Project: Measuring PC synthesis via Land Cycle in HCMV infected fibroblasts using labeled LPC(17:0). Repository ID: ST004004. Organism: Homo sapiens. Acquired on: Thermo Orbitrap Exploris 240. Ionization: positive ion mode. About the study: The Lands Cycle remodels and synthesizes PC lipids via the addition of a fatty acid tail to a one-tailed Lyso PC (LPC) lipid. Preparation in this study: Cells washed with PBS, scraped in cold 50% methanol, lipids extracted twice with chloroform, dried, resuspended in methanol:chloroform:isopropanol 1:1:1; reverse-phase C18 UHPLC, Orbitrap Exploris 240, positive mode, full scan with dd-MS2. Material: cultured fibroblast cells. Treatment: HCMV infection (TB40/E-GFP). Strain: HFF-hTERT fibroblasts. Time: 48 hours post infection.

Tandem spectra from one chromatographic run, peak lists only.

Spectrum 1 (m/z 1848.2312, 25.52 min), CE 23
<pre>
(152.4779, 79)
(154.6688, 93)
(157.2811, 70)
(163.4036, 69)
(166.9370, 70)
(175.4359, 66)
(192.2332, 74)
(223.6397, 65)
(249.8568, 79)
(284.9003, 66)
(298.9477, 70)
(333.0092, 66)
(345.1497, 75)
(430.8228, 66)
(515.7899, 76)
(1021.8718, 100)
(1248.0881, 83)
(1626.9556, 77)
</pre>

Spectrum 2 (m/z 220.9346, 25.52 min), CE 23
<pre>
(90.9766, 100)
(182.1335, 20)
</pre>

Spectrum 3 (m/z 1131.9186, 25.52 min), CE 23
<pre>
(146.0660, 78)
(433.0685, 92)
(534.1002, 95)
(616.1022, 75)
(767.4670, 100)
</pre>

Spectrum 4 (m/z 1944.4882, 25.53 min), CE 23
<pre>
(162.0759, 78)
(189.3169, 80)
(213.5220, 82)
(400.0856, 77)
(436.2695, 84)
(448.8493, 79)
(475.7469, 84)
(737.5569, 94)
(902.0694, 90)
(1225.3721, 82)
(1246.0809, 84)
(1438.7789, 94)
(1596.2118, 100)
(1800.0585, 97)
</pre>

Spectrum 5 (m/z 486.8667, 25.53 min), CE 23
<pre>
(62.9531, 84)
(66.9683, 80)
(70.0688, 98)
(76.1737, 100)
(78.7387, 77)
(80.4844, 74)
(122.2610, 83)
(123.1786, 81)
(139.2989, 84)
(167.7821, 77)
(355.4601, 94)
</pre>

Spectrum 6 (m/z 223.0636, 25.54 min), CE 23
<pre>
(55.9565, 19)
(62.2418, 18)
(67.7790, 17)
(129.4844, 15)
(204.1912, 17)
(223.0635, 100)
</pre>

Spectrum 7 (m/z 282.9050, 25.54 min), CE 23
<pre>
(72.8790, 86)
(84.1076, 97)
(88.1000, 100)
(151.1164, 98)
</pre>

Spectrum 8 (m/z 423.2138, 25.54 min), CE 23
<pre>
(60.0162, 8)
(79.1002, 7)
(113.9100, 7)
(126.0615, 8)
(423.2141, 100)
</pre>

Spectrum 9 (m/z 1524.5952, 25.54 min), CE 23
<pre>
(166.1682, 81)
(192.4056, 88)
(218.1396, 87)
(230.4203, 79)
(305.0826, 100)
(392.4668, 100)
(456.1400, 92)
(805.4390, 90)
(847.1429, 96)
(941.7299, 84)
(943.5939, 90)
(1175.5304, 95)
(1344.7393, 100)
</pre>

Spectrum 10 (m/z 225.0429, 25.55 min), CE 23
<pre>
(63.9302, 35)
(179.1663, 34)
(225.0436, 100)
</pre>

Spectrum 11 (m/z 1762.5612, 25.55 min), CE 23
<pre>
(161.6147, 80)
(168.7435, 82)
(247.2362, 76)
(265.7263, 92)
(374.0554, 89)
(442.3498, 100)
(835.6749, 97)
(841.4029, 90)
(1374.8743, 89)
(1398.6510, 87)
(1403.3545, 100)
</pre>

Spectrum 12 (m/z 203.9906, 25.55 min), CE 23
<pre>
(54.9332, 17)
(61.0470, 14)
(66.9082, 14)
(95.0475, 14)
(104.8968, 19)
(143.9943, 14)
(202.0656, 31)
(203.9905, 100)
</pre>

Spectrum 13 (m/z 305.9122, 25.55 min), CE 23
<pre>
(63.5437, 75)
(64.3494, 100)
(84.6959, 77)
(87.2122, 84)
(111.2121, 74)
(113.5197, 72)
(115.7845, 76)
(148.2387, 90)
</pre>

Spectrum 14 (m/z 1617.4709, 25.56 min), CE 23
<pre>
(152.1478, 89)
(232.4189, 88)
(248.3883, 77)
(313.2292, 96)
(329.4900, 87)
(462.1961, 83)
(503.5595, 87)
(745.1716, 97)
(844.3715, 100)
</pre>

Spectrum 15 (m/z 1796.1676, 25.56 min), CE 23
<pre>
(177.5883, 82)
(260.1920, 95)
(321.6517, 88)
(371.1950, 73)
(602.4316, 81)
(616.7668, 99)
(843.7598, 93)
(1162.7473, 100)
(1222.2050, 97)
(1266.4065, 93)
(1425.6788, 91)
</pre>

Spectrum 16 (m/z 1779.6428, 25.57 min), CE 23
<pre>
(150.5098, 88)
(172.1284, 80)
(173.7271, 86)
(203.6748, 86)
(327.0884, 96)
(334.8584, 83)
(363.1567, 78)
(388.9561, 93)
(557.5777, 79)
(575.9203, 87)
(649.7839, 99)
(1011.8513, 100)
(1384.5942, 91)
</pre>

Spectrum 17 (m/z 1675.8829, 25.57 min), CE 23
<pre>
(195.5644, 93)
(214.9189, 86)
(296.2036, 95)
(362.5144, 93)
(437.2861, 88)
(670.9333, 98)
(745.9705, 90)
(798.1959, 100)
(1033.0300, 99)
</pre>

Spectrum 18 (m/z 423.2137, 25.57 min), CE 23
<pre>
(82.8867, 88)
(199.0300, 79)
(227.8976, 85)
(299.6861, 81)
(306.7538, 100)
(337.7177, 91)
(371.9828, 83)
(400.4625, 85)
</pre>

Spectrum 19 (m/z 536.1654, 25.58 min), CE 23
<pre>
(60.0330, 26)
(202.7946, 29)
(281.0517, 28)
(299.0618, 100)
(415.0369, 54)
(497.9226, 29)
(503.1093, 28)
</pre>

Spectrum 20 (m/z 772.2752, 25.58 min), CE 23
<pre>
(103.0207, 42)
(155.8990, 46)
(176.0966, 42)
(202.0886, 100)
(295.1028, 61)
(298.6777, 53)
(318.8169, 49)
(328.6528, 44)
(417.9181, 44)
(512.8275, 56)
</pre>

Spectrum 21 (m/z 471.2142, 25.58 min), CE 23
<pre>
(99.9085, 24)
(196.2410, 21)
(251.7887, 26)
(367.0574, 20)
(379.1693, 22)
(471.2152, 100)
</pre>

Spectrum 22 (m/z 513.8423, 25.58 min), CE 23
<pre>
(83.0370, 83)
(135.8897, 79)
(241.2814, 87)
(374.1973, 100)
(376.0640, 81)
(377.4474, 76)
(507.5672, 75)
</pre>

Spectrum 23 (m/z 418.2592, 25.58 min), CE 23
<pre>
(57.9421, 100)
(162.0611, 86)
(244.2991, 89)
(317.8420, 94)
(394.9371, 88)
</pre>

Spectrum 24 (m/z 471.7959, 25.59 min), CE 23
<pre>
(70.9211, 76)
(224.1527, 80)
(311.3092, 100)
(361.4457, 96)
(414.1943, 79)
</pre>

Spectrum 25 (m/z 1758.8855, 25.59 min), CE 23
<pre>
(169.8508, 92)
(178.4030, 84)
(198.6568, 86)
(224.6293, 85)
(233.3469, 87)
(293.9836, 84)
(327.9731, 89)
(342.1802, 86)
(380.2124, 89)
(391.6601, 79)
(419.3835, 81)
(585.7302, 100)
</pre>

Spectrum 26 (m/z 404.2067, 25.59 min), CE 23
<pre>
(52.9435, 74)
(58.9121, 76)
(223.7701, 83)
(267.8895, 87)
(282.3070, 100)
(318.3519, 86)
</pre>

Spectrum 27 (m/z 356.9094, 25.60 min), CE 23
<pre>
(172.1446, 85)
(228.9350, 100)
</pre>

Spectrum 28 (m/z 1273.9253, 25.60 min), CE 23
<pre>
(152.8408, 98)
(202.8550, 83)
(227.0581, 79)
(379.4466, 100)
(549.8669, 97)
(581.2128, 100)
(737.6508, 81)
(773.7834, 83)
(881.3681, 84)
(1059.5151, 96)
(1137.4785, 90)
</pre>

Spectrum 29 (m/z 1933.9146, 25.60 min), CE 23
<pre>
(246.7255, 100)
(420.1933, 86)
(800.6398, 93)
(1004.7138, 96)
</pre>

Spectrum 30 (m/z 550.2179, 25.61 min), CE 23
<pre>
(76.9537, 86)
(79.9883, 89)
(82.0948, 88)
(102.0797, 100)
(145.9371, 85)
(185.9969, 98)
(398.8935, 85)
(419.4562, 87)
(533.9852, 87)
(534.0421, 98)
</pre>

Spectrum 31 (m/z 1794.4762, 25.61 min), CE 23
<pre>
(178.0095, 82)
(186.1895, 89)
(257.5865, 89)
(302.3152, 92)
(399.4088, 87)
(941.9942, 100)
(1228.8041, 98)
(1367.9565, 86)
(1620.5907, 96)
</pre>

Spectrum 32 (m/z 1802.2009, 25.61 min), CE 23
<pre>
(160.3937, 82)
(262.8286, 89)
(382.3472, 87)
(411.8618, 97)
(605.1100, 93)
(758.2671, 86)
(810.8704, 83)
(824.8026, 100)
</pre>

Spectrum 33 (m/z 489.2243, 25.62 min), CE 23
<pre>
(52.5632, 6)
(67.6429, 5)
(69.0358, 6)
(84.5744, 6)
(87.7323, 6)
(128.7118, 6)
(188.7119, 6)
(478.9401, 6)
(489.2247, 100)
</pre>

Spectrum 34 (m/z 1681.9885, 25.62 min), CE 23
<pre>
(195.5107, 82)
(206.2624, 81)
(277.7927, 93)
(279.3446, 83)
(288.9484, 87)
(514.3651, 99)
(825.9398, 89)
(858.1684, 100)
(992.1605, 84)
</pre>

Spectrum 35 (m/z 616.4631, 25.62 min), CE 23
<pre>
(190.0825, 92)
(219.1162, 87)
(317.3825, 90)
(380.2283, 100)
(569.8616, 95)
</pre>

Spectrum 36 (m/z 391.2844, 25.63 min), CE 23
<pre>
(124.1145, 47)
(202.0657, 100)
(229.9588, 45)
(233.1800, 55)
(254.1825, 45)
(279.0828, 49)
</pre>

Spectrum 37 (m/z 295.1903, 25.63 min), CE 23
<pre>
(67.9310, 89)
(77.0931, 100)
(188.0390, 97)
(204.7627, 87)
</pre>

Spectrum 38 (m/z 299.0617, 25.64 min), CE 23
<pre>
(78.9649, 50)
(162.0295, 55)
(259.1410, 55)
(299.0622, 100)
</pre>

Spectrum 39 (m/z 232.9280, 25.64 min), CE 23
<pre>
(88.0316, 93)
(88.9783, 91)
(232.9294, 100)
</pre>

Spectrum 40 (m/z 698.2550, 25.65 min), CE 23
<pre>
(94.8965, 36)
(177.1620, 36)
(221.0847, 73)
(239.0954, 100)
(257.2385, 44)
(269.8753, 36)
(295.1028, 72)
(352.8768, 38)
(369.1211, 84)
(478.3629, 36)
</pre>

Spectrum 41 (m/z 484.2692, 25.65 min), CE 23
<pre>
(106.0239, 43)
(123.1653, 41)
(280.9459, 44)
(484.2745, 100)
</pre>

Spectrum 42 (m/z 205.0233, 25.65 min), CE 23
<pre>
(49.9048, 11)
(67.0348, 11)
(76.0574, 10)
(88.9782, 23)
(91.0754, 12)
(205.0231, 100)
</pre>

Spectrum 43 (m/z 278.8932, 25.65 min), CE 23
<pre>
(52.4795, 94)
(64.1604, 95)
(81.4413, 91)
(85.5884, 100)
(97.8286, 90)
(99.3294, 86)
(204.3768, 99)
</pre>

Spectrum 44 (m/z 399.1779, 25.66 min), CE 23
<pre>
(51.9459, 2)
(66.0751, 2)
(74.9445, 2)
(114.9377, 2)
(255.2000, 2)
(399.1776, 100)
</pre>

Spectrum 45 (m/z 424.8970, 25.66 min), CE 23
<pre>
(63.9522, 78)
(156.8036, 78)
(183.0201, 86)
(234.1627, 83)
(252.0909, 77)
(293.1065, 96)
(312.3094, 100)
(334.8955, 83)
(372.2704, 95)
</pre>

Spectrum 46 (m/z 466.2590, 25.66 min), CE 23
<pre>
(107.1076, 82)
(155.0456, 89)
(207.8691, 92)
(275.7917, 76)
(324.0677, 87)
(421.8489, 82)
(441.8729, 100)
</pre>

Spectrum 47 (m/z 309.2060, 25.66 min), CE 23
<pre>
(52.6097, 100)
(164.2999, 81)
(184.3330, 92)
</pre>

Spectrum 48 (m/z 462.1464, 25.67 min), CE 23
<pre>
(61.9337, 90)
(257.2217, 85)
(278.2617, 97)
(315.8988, 98)
(438.2870, 100)
</pre>

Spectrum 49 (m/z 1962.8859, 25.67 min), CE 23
<pre>
(170.3169, 77)
(174.4937, 80)
(178.1139, 86)
(179.1415, 85)
(198.3261, 93)
(208.7304, 86)
(284.9661, 100)
(288.5386, 91)
(368.1902, 88)
(995.9318, 90)
(1621.2461, 100)
</pre>

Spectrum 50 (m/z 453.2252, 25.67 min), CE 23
<pre>
(87.9939, 25)
(91.1267, 23)
(273.9808, 22)
(275.0008, 26)
(290.0391, 25)
(336.1605, 24)
(355.2564, 24)
(402.6776, 27)
(429.9733, 31)
(453.2264, 100)
</pre>

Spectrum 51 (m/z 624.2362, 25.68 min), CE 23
<pre>
(94.3735, 100)
(112.5426, 95)
(117.3813, 86)
(120.5005, 95)
(120.5943, 88)
(129.7404, 99)
</pre>

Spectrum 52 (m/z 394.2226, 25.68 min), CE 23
<pre>
(178.8642, 100)
(200.8155, 90)
(223.8185, 96)
</pre>

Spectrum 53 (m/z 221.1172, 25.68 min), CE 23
<pre>
(90.9766, 33)
(149.9390, 6)
(151.0785, 6)
(155.1643, 7)
(165.8536, 6)
(221.1173, 100)
</pre>

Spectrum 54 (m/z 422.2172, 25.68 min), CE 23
<pre>
(83.8962, 92)
(141.0186, 91)
(220.9387, 100)
(294.9556, 77)
</pre>

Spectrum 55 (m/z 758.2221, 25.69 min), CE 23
<pre>
(80.9479, 5)
(107.9671, 6)
(149.0446, 10)
(167.0558, 14)
(221.0850, 17)
(225.0430, 12)
(239.0956, 18)
(281.0508, 42)
(295.1033, 7)
(299.0616, 100)
(341.0179, 9)
(355.0699, 51)
(358.0478, 5)
(359.0288, 37)
(415.0361, 51)
(429.0887, 62)
(503.1076, 54)
(758.2262, 6)
</pre>

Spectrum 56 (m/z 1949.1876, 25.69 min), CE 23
<pre>
(201.3346, 100)
(299.9227, 76)
(310.8582, 78)
(526.7768, 77)
(1278.9932, 87)
</pre>

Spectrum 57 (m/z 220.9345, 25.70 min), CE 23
<pre>
(90.9766, 100)
(119.1211, 21)
(182.1681, 19)
</pre>

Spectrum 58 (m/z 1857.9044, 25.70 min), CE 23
<pre>
(152.4148, 75)
(160.4714, 75)
(204.6602, 74)
(226.0630, 68)
(285.9861, 71)
(318.6107, 93)
(335.9650, 70)
(375.2562, 71)
(380.8614, 85)
(504.0077, 76)
(558.0197, 67)
(602.5033, 100)
(1766.5811, 87)
</pre>

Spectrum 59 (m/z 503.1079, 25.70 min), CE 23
<pre>
(130.9408, 21)
(221.0830, 24)
(231.1105, 21)
(281.0506, 28)
(295.7115, 23)
(299.0616, 100)
(415.0363, 68)
</pre>

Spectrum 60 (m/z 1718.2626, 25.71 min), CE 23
<pre>
(171.8672, 50)
(202.0656, 100)
(216.6303, 60)
(354.4513, 49)
(381.7754, 59)
(497.4576, 55)
(575.7079, 64)
(682.3545, 58)
(707.0751, 64)
(741.8283, 54)
</pre>
